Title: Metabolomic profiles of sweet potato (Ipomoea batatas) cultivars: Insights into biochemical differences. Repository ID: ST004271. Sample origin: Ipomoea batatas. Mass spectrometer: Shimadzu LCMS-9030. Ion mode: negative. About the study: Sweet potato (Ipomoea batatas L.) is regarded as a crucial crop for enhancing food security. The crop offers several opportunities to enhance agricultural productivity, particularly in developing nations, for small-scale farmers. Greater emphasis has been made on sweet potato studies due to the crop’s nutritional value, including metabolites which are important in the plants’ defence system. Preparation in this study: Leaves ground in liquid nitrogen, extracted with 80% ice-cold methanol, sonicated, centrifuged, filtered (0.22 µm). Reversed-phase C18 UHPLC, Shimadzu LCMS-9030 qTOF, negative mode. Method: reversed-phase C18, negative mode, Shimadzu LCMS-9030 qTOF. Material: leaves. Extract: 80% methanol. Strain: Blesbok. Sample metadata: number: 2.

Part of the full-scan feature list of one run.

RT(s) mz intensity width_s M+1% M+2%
430 563.3448 4.1e3 4 - -
432 595.4378 4.5e3 4 - -
432 580.2892 4.0e4 11 - -
433 582.2892 3.9e3 10 - -
433 596.4452 3.5e3 5 - -
433 579.2857 1.3e5 11 - -
433 647.2731 6.3e3 11 - -
434 595.2902 2.1e5 9 31 -
434 581.2878 1.6e4 11 - -
434 598.2991 3.3e3 9 - -
435 597.2961 1.5e4 9 - -
435 664.2811 3.9e3 9 32 -
436 663.2777 1.1e4 10 - -
437 311.1689 1.5e4 16 - -
438 595.1633 3.3e3 2 - -
438 100.9331 4.0e3 10 - -
438 951.4789 4.0e3 4 76 44
438 397.2273 3.6e3 9 23 -
438 425.1487 6.9e3 7 - -
438 579.1614 3.4e3 3 - -
438 638.3658 1.2e4 6 - -
438 116.9280 7.6e3 12 - -
438 421.2275 7.6e3 6 26 -
438 115.9203 6.4e3 18 - -
438 396.1172 6.3e3 8 34 -
438 427.1447 3.5e3 6 26 -
438 657.3686 3.4e3 6 - -
439 379.1479 3.7e3 6 - -
439 277.2175 1.1e4 7 - -
439 639.3686 6.7e3 6 31 -
439 377.1431 3.1e4 6 - -
440 378.1457 1.0e4 6 - -
440 439.2475 6.0e3 5 22 -
441 819.5283 9.5e3 9 - -
441 566.3476 5.0e3 7 - -
441 820.5321 5.9e3 7 30 -
442 544.2668 8.3e3 4 30 -
443 433.2368 4.3e4 8 24 -
443 481.3907 4.3e3 25 - -
443 476.2791 1.6e5 8 27 5
443 507.2739 9.6e3 9 25 7
444 513.2245 1.1e4 16 31 -
444 476.4108 5.1e3 5 - -
444 446.3604 4.5e3 2 - -
444 445.3870 4.4e3 8 - -
445 293.1795 5.1e3 8 19 10
445 949.4852 4.2e3 8 50 17
446 481.2581 2.7e5 10 25 -
446 482.3875 3.9e3 3 - -
446 576.2046 6.5e3 8 - -
446 445.2370 3.7e5 13 25 5
446 581.1837 1.1e4 8 - -
447 546.1649 7.5e3 8 - -
447 605.2420 4.1e3 9 - -
447 963.5242 3.9e3 7 50 -
447 582.1864 4.3e3 8 49 -
447 277.1546 7.0e3 7 - -
448 545.1624 2.0e4 8 - -
448 891.4818 4.0e3 9 - -
448 556.4188 3.4e3 2 - -
448 556.1749 4.8e3 1 - -
449 877.4040 9.0e3 15 - -
449 555.2857 2.3e5 10 29 -
449 623.2733 5.9e3 14 - -
449 878.4077 5.1e3 14 - -
450 557.2875 2.5e4 10 23 -
450 572.2937 3.5e3 8 29 -
450 445.3848 4.2e3 8 - -
450 556.4314 3.8e3 4 - -
450 446.3543 4.9e3 2 - -
450 571.2903 1.1e4 9 - -
453 635.2526 5.4e3 6 48 -
453 407.2211 8.3e3 17 - -
454 555.1821 4.1e3 3 - -
455 277.1503 3.4e3 3 - -
455 555.4285 5.4e3 13 - -
456 398.1330 4.5e3 5 - -
456 379.1587 1.0e4 6 31 10
456 642.3972 5.5e3 4 51 -
456 555.1573 4.6e3 2 - -
457 325.1846 1.8e4 14 21 -
457 715.3716 6.3e3 8 46 15
458 555.1738 4.1e3 2 - -
459 409.2365 4.0e3 14 - -
459 549.2457 1.2e4 9 27 -
459 481.4126 4.2e3 12 - -
461 452.2792 6.4e3 10 27 -
461 445.3655 4.0e3 4 - -
462 551.2610 6.1e3 9 27 -
463 483.2734 1.4e5 9 24 5
464 583.1971 3.3e3 8 - -
464 581.3014 7.7e4 9 31 12
465 597.3058 9.6e3 7 29 10
467 607.2575 6.8e3 6 44 -
467 581.4473 3.5e3 2 - -
468 547.3054 3.5e4 10 30 7
469 594.3971 4.2e3 4 48 -
469 355.1585 6.0e3 4 - -
470 447.4029 4.5e3 1 - -
470 374.1327 3.4e3 6 34 38
